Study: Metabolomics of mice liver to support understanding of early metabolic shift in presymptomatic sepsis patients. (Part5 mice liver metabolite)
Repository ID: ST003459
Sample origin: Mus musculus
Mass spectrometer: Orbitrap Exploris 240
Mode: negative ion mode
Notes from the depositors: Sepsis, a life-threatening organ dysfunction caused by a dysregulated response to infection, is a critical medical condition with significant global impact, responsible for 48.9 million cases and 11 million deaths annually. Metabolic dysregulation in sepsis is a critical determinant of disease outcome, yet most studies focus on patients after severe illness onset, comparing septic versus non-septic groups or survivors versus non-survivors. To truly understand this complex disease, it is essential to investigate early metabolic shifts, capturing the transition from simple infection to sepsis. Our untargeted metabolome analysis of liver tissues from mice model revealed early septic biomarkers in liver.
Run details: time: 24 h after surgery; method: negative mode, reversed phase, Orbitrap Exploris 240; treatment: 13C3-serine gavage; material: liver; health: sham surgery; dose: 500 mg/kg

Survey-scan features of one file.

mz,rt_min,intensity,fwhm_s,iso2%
316.151,5.35,5.9e4,3,-
255.900,5.35,4.5e4,3,-
721.401,5.37,3.0e5,3,-
330.167,5.38,6.6e4,3,-
163.929,5.38,6.0e4,10,-
387.225,5.38,4.7e4,3,-
126.881,5.39,2.5e5,20,-
335.065,5.39,1.7e5,3,-
240.855,5.39,7.5e4,9,-
312.095,5.39,6.2e4,3,-
301.131,5.39,6.2e4,3,-
328.827,5.39,5.0e4,11,-
292.167,5.40,2.4e5,3,-
123.902,5.40,1.0e5,25,-
231.871,5.40,9.3e4,25,-
378.134,5.40,7.9e4,3,-
275.880,5.40,5.4e4,9,-
257.078,5.40,5.0e4,3,-
213.915,5.41,5.7e4,9,-
265.851,5.42,6.4e4,9,-
288.989,5.43,2.3e5,3,-
389.984,5.43,1.9e5,3,60
278.960,5.43,1.8e5,3,-
400.013,5.43,1.6e5,3,-
233.963,5.43,1.4e5,3,-
410.042,5.43,1.2e5,3,-
314.937,5.43,1.1e5,3,-
74.025,5.43,1.1e5,3,-
269.940,5.43,1.0e5,3,-
255.822,5.43,9.6e4,9,-
304.908,5.43,9.2e4,4,-
243.991,5.43,8.9e4,3,-
324.966,5.43,8.8e4,3,-
268.932,5.43,8.3e4,3,-
316.934,5.43,7.9e4,3,-
306.905,5.43,7.2e4,3,-
306.041,5.43,6.7e4,3,-
271.937,5.43,6.6e4,3,-
280.957,5.43,6.3e4,3,-
278.046,5.43,5.9e4,3,-
365.044,5.43,5.6e4,3,-
270.929,5.43,5.5e4,3,-
402.011,5.43,5.1e4,2,-
221.093,5.43,4.7e4,3,-
233.097,5.44,2.3e5,3,-
219.845,5.44,2.3e5,9,-
357.961,5.44,1.7e5,3,-
221.843,5.44,1.6e5,9,-
359.958,5.44,1.4e5,3,-
170.833,5.44,1.2e5,10,-
163.847,5.44,1.1e5,8,-
321.985,5.44,1.0e5,3,-
197.808,5.44,1.0e5,9,-
195.811,5.44,7.7e4,9,-
172.830,5.44,7.7e4,10,-
389.187,5.44,7.4e4,3,-
133.907,5.44,6.6e4,26,-
228.846,5.44,5.9e4,9,-
91.912,5.44,5.2e4,10,-
332.014,5.44,5.2e4,3,-
119.908,5.44,5.0e4,5,-
227.894,5.46,3.4e5,9,-
441.053,5.46,1.2e5,3,-
274.141,5.46,1.1e5,3,-
451.081,5.46,9.9e4,3,-
167.928,5.46,9.8e4,9,-
338.859,5.46,8.3e4,27,-
238.875,5.46,7.4e4,8,-
461.111,5.46,6.8e4,3,-
92.920,5.46,6.8e4,26,-
443.050,5.46,6.5e4,3,-
430.181,5.46,5.5e4,3,-
334.864,5.46,4.9e4,9,-
293.885,5.46,4.6e4,8,-
180.900,5.47,2.8e5,25,-
207.837,5.47,2.5e5,9,-
187.861,5.47,1.6e5,25,-
157.872,5.47,1.4e5,9,-
238.858,5.47,1.1e5,24,-
189.858,5.47,1.0e5,25,-
182.897,5.47,1.0e5,10,-
248.887,5.47,9.7e4,10,-
197.890,5.47,9.3e4,10,-
153.900,5.47,8.7e4,10,-
193.877,5.47,8.7e4,9,-
258.916,5.47,8.6e4,9,-
494.790,5.47,7.0e4,23,-
207.919,5.47,6.1e4,9,-
248.904,5.47,5.6e4,9,-
187.873,5.47,5.5e4,9,-
258.146,5.47,5.5e4,2,-
316.801,5.47,4.5e4,8,-
136.910,5.48,2.7e5,11,-
229.874,5.48,2.6e5,9,-
205.840,5.48,2.3e5,9,-
211.918,5.48,1.8e5,9,-
326.830,5.48,1.5e5,10,-
161.850,5.48,9.7e4,8,-
209.834,5.48,8.5e4,8,-
149.887,5.48,8.1e4,10,-
219.863,5.48,7.8e4,9,-
129.867,5.48,7.5e4,9,-
201.889,5.48,5.7e4,8,-
243.890,5.48,4.7e4,9,-
431.037,5.50,8.1e4,3,-
332.964,5.50,7.4e4,3,-
199.007,5.50,4.3e4,11,-
272.125,5.51,2.8e5,3,-
286.177,5.51,2.0e5,3,-
321.001,5.51,1.9e5,3,-
326.060,5.51,1.7e5,3,-
296.987,5.51,1.7e5,3,-
436.135,5.51,1.4e5,3,-
385.032,5.51,1.3e5,3,-
309.013,5.51,1.3e5,4,-
662.158,5.51,1.3e5,3,-
315.049,5.51,1.1e5,4,-
360.178,5.51,1.1e5,3,-
352.101,5.51,9.9e4,3,-
298.984,5.51,9.2e4,3,-
305.989,5.51,8.2e4,3,-
390.150,5.51,7.9e4,3,-
157.931,5.51,6.9e4,7,-
429.978,5.51,6.6e4,3,-
322.998,5.51,6.2e4,3,-
334.960,5.51,5.8e4,5,-
330.167,5.51,5.3e4,2,-
301.152,5.51,5.2e4,4,-
378.008,5.51,5.1e4,3,-
473.989,5.51,5.1e4,3,-
461.159,5.51,4.7e4,3,-
513.129,5.52,3.5e5,3,-
461.221,5.52,3.3e5,3,-
435.147,5.52,3.0e5,3,-
442.173,5.52,2.6e5,3,-
489.167,5.52,2.5e5,3,-
536.225,5.52,2.4e5,3,-
512.156,5.52,2.3e5,3,-
363.050,5.52,2.1e5,3,-
279.057,5.52,2.0e5,3,-
513.162,5.52,1.8e5,3,-
359.055,5.52,1.5e5,3,-
488.178,5.52,1.5e5,3,-
386.006,5.52,1.5e5,3,-
376.011,5.52,1.5e5,3,-
463.982,5.52,1.4e5,4,-
304.079,5.52,1.3e5,3,-
386.040,5.52,1.3e5,3,-
447.177,5.52,1.2e5,3,-
331.030,5.52,1.1e5,3,-
263.026,5.52,1.1e5,4,-
392.113,5.52,1.1e5,3,-
171.116,5.52,9.7e4,3,-
154.089,5.52,9.2e4,3,-
591.107,5.52,8.6e4,3,-
457.146,5.52,8.5e4,3,-
262.018,5.52,8.2e4,3,-
316.057,5.52,7.5e4,3,-
335.043,5.52,7.5e4,3,-
306.028,5.52,7.3e4,3,-
325.014,5.52,7.1e4,3,-
255.045,5.52,6.5e4,3,-
557.155,5.52,6.1e4,3,-
302.080,5.52,6.1e4,3,-
185.947,5.52,5.9e4,8,-
240.109,5.52,5.8e4,3,-
301.989,5.52,5.7e4,3,-
434.980,5.52,5.2e4,3,-
290.057,5.52,5.1e4,3,-
316.017,5.52,4.3e4,5,-
357.226,5.53,2.0e5,3,-
274.141,5.53,1.5e5,4,-
310.117,5.53,1.5e5,3,-
375.977,5.53,1.5e5,3,-
316.038,5.53,1.4e5,3,-
388.134,5.53,1.0e5,3,-
563.243,5.53,1.0e5,3,-
546.254,5.53,8.3e4,3,-
638.916,5.53,7.8e4,3,-
330.022,5.53,7.8e4,3,-
346.162,5.53,5.6e4,6,-
723.308,5.53,5.3e4,3,-
614.241,5.53,5.2e4,3,-
365.948,5.53,4.9e4,2,-
375.003,5.53,4.4e4,3,-
320.173,5.54,2.1e5,3,-
550.111,5.54,1.6e5,3,-
504.105,5.54,1.0e5,3,-
388.173,5.54,6.5e4,3,-
371.266,5.56,1.5e5,3,-
426.089,5.56,1.1e5,3,-
392.128,5.56,1.1e5,3,-
435.112,5.56,9.7e4,3,-
143.935,5.56,9.4e4,43,-
665.829,5.56,8.8e4,3,-
708.836,5.56,7.1e4,3,-
316.152,5.56,6.0e4,4,-
434.123,5.56,5.4e4,3,-
601.197,5.57,3.3e5,3,-
383.151,5.57,3.2e5,2,-
426.073,5.57,2.8e5,3,-
147.045,5.57,2.4e5,3,-
351.005,5.57,2.4e5,3,-
497.062,5.57,2.4e5,3,-
661.134,5.57,2.0e5,2,-
254.976,5.57,1.8e5,3,-
312.951,5.57,1.8e5,4,-
318.010,5.57,1.7e5,3,-
232.931,5.57,1.6e5,12,-
420.035,5.57,1.4e5,3,-
377.989,5.57,1.4e5,4,-
472.077,5.57,1.3e5,3,-
322.980,5.57,1.3e5,3,-
188.941,5.57,1.2e5,11,-
117.056,5.57,1.1e5,3,-
374.049,5.57,1.0e5,3,-
575.006,5.57,9.3e4,3,-
253.968,5.57,9.2e4,3,-
308.007,5.57,8.9e4,3,-
326.992,5.57,8.8e4,3,-
584.121,5.57,8.8e4,2,-
421.927,5.57,8.3e4,3,-
532.032,5.57,7.8e4,4,-
294.030,5.57,7.4e4,3,-
229.937,5.57,7.3e4,8,-
297.978,5.57,6.8e4,3,-
213.124,5.57,6.4e4,20,-
316.963,5.57,6.4e4,3,-
256.973,5.57,6.1e4,3,-
301.933,5.57,5.9e4,3,-
282.007,5.57,5.2e4,3,-
266.013,5.57,5.1e4,3,-
496.055,5.58,2.6e5,3,-
483.294,5.58,1.9e5,3,-
367.961,5.58,1.6e5,4,-
355.000,5.58,1.4e5,4,-
455.933,5.58,1.2e5,4,-
302.172,5.58,1.2e5,3,-
383.117,5.58,1.1e5,3,-
441.045,5.58,1.1e5,3,-
297.939,5.58,8.2e4,4,-
280.041,5.58,8.2e4,4,-
306.999,5.58,7.1e4,4,-
461.133,5.58,6.6e4,3,-
293.938,5.58,6.5e4,3,-
630.866,5.58,6.2e4,4,-
314.948,5.58,6.1e4,4,-
315.167,5.58,4.7e4,6,-
332.992,5.58,4.4e4,3,-
298.966,5.59,2.8e5,4,-
376.982,5.59,1.6e5,4,-
288.937,5.59,1.2e5,5,-
300.963,5.59,9.8e4,4,-
361.105,5.59,9.7e4,3,-
244.130,5.59,8.9e4,3,-
290.934,5.59,7.5e4,5,-
347.037,5.59,7.1e4,2,-
422.987,5.59,6.9e4,5,-
158.908,5.59,6.2e4,5,-
302.136,5.59,5.6e4,5,-
426.930,5.59,5.2e4,4,-
324.914,5.59,5.0e4,5,-
457.933,5.59,4.4e4,4,-
382.006,5.60,2.9e5,3,31
371.977,5.60,1.3e5,3,-
373.974,5.60,8.9e4,3,-
321.972,5.60,6.5e4,5,-
366.953,5.60,5.0e4,3,-
126.881,5.61,2.9e5,67,-
400.170,5.61,2.3e5,3,-
172.868,5.61,1.9e5,57,-
170.833,5.61,1.2e5,33,-
153.900,5.61,9.5e4,33,-
566.784,5.61,5.3e4,3,-
188.986,5.62,2.4e5,3,-
258.146,5.62,2.3e5,3,-
183.848,5.62,2.0e5,34,-
238.858,5.62,1.0e5,33,-
357.089,5.62,9.5e4,3,-
407.230,5.62,5.3e4,2,-
620.353,5.62,5.0e4,2,-
201.124,5.63,3.6e5,3,-
474.257,5.63,2.0e5,3,-
256.955,5.63,1.3e5,45,-
639.177,5.63,1.2e5,3,-
735.489,5.63,1.1e5,3,-
418.090,5.63,8.3e4,3,-
346.047,5.63,7.1e4,3,-
366.131,5.63,6.3e4,3,-
141.868,5.63,4.5e4,33,-
187.861,5.64,1.5e5,33,-
185.845,5.64,1.4e5,34,-
288.157,5.64,1.3e5,3,-
432.003,5.64,1.2e5,2,-
421.974,5.64,1.1e5,2,-
423.971,5.64,6.9e4,2,-
128.878,5.66,2.1e5,57,-
189.858,5.66,1.1e5,33,-
267.074,5.67,2.3e5,3,-
317.126,5.67,1.1e5,3,-
424.058,5.67,9.0e4,3,-
414.028,5.67,7.7e4,3,-
379.060,5.67,4.8e4,3,-
316.188,5.67,4.6e4,3,-
415.231,5.67,4.6e4,3,-
388.173,5.68,2.7e5,3,-
344.183,5.68,5.3e4,3,-
272.162,5.68,4.8e4,3,-
187.109,5.69,1.9e5,3,-
316.036,5.69,1.7e5,3,-
306.008,5.69,1.6e5,3,-
380.230,5.69,1.5e5,3,-
341.984,5.69,1.3e5,3,-
168.836,5.69,8.5e4,13,-
343.981,5.69,8.3e4,3,-
399.273,5.69,7.3e4,3,-
308.005,5.69,5.1e4,3,-
547.220,5.70,9.4e4,3,-
219.845,5.71,2.2e5,11,-
921.966,5.71,7.9e4,3,-
163.847,5.71,7.7e4,11,-
201.889,5.71,6.6e4,11,-
199.899,5.71,6.5e4,11,-
187.873,5.71,4.7e4,11,-
267.848,5.71,4.7e4,10,-
127.870,5.72,3.6e5,11,-
205.840,5.72,2.2e5,11,-
207.837,5.72,1.9e5,11,-
231.135,5.72,1.7e5,3,-
221.843,5.72,1.4e5,11,-
197.902,5.72,1.3e5,11,-
167.928,5.72,1.2e5,11,-
231.871,5.72,9.2e4,12,-
161.850,5.72,7.9e4,11,-
172.830,5.72,7.8e4,24,-
346.162,5.72,7.6e4,2,-
219.863,5.72,7.5e4,11,-
209.834,5.72,7.4e4,11,-
257.819,5.72,7.1e4,11,-
255.822,5.72,6.8e4,23,-
213.915,5.72,6.7e4,11,-
129.867,5.72,6.4e4,11,-
148.879,5.72,6.3e4,12,-
308.864,5.72,6.0e4,76,-
265.851,5.72,6.0e4,6,-
248.904,5.72,5.9e4,11,-
195.811,5.72,5.8e4,11,-
465.787,5.72,4.9e4,27,-
316.801,5.72,4.6e4,16,-
228.846,5.72,4.5e4,6,-
229.874,5.73,2.6e5,12,-
239.903,5.73,1.9e5,57,-
338.184,5.73,1.6e5,3,-
389.053,5.73,1.1e5,3,-
368.995,5.73,8.3e4,3,-
379.024,5.73,7.5e4,3,-
511.793,5.73,6.9e4,30,-
344.055,5.73,6.3e4,3,-
275.880,5.73,5.7e4,25,-
223.902,5.73,5.4e4,12,-
233.861,5.73,4.4e4,9,-
248.887,5.75,1.0e5,12,-
371.266,5.75,1.0e5,3,-
352.064,5.75,1.0e5,3,-
257.914,5.75,8.1e4,12,-
197.808,5.75,7.7e4,11,-
240.855,5.75,7.3e4,12,-
236.930,5.75,5.6e4,13,-
453.786,5.75,4.6e4,34,-
132.868,5.76,3.2e5,27,-
727.342,5.76,9.5e4,3,-
917.413,5.76,8.9e4,3,-
360.177,5.76,5.6e4,3,-
210.884,5.76,5.3e4,16,-
155.874,5.77,2.2e5,31,-
273.109,5.77,1.9e5,3,-
358.198,5.78,2.0e5,3,-
290.115,5.78,1.0e5,3,-
471.294,5.78,8.2e4,3,-
277.119,5.78,7.0e4,6,-
526.103,5.79,3.5e5,3,-
317.020,5.79,2.7e5,3,-
272.023,5.79,2.5e5,3,-
281.099,5.79,2.1e5,3,-
527.110,5.79,2.1e5,3,-
318.029,5.79,2.0e5,3,-
254.080,5.79,1.7e5,3,-
288.067,5.79,1.7e5,3,-
421.209,5.79,1.7e5,3,-
378.945,5.79,1.3e5,3,-
301.026,5.79,1.1e5,3,-
380.942,5.79,1.1e5,3,-
304.996,5.79,9.4e4,3,-
329.998,5.79,9.4e4,3,-
366.982,5.79,9.2e4,3,-
386.016,5.79,9.0e4,3,-
244.100,5.79,8.7e4,3,-
370.994,5.79,6.7e4,3,-
146.082,5.79,6.4e4,3,-
313.026,5.79,6.3e4,3,-
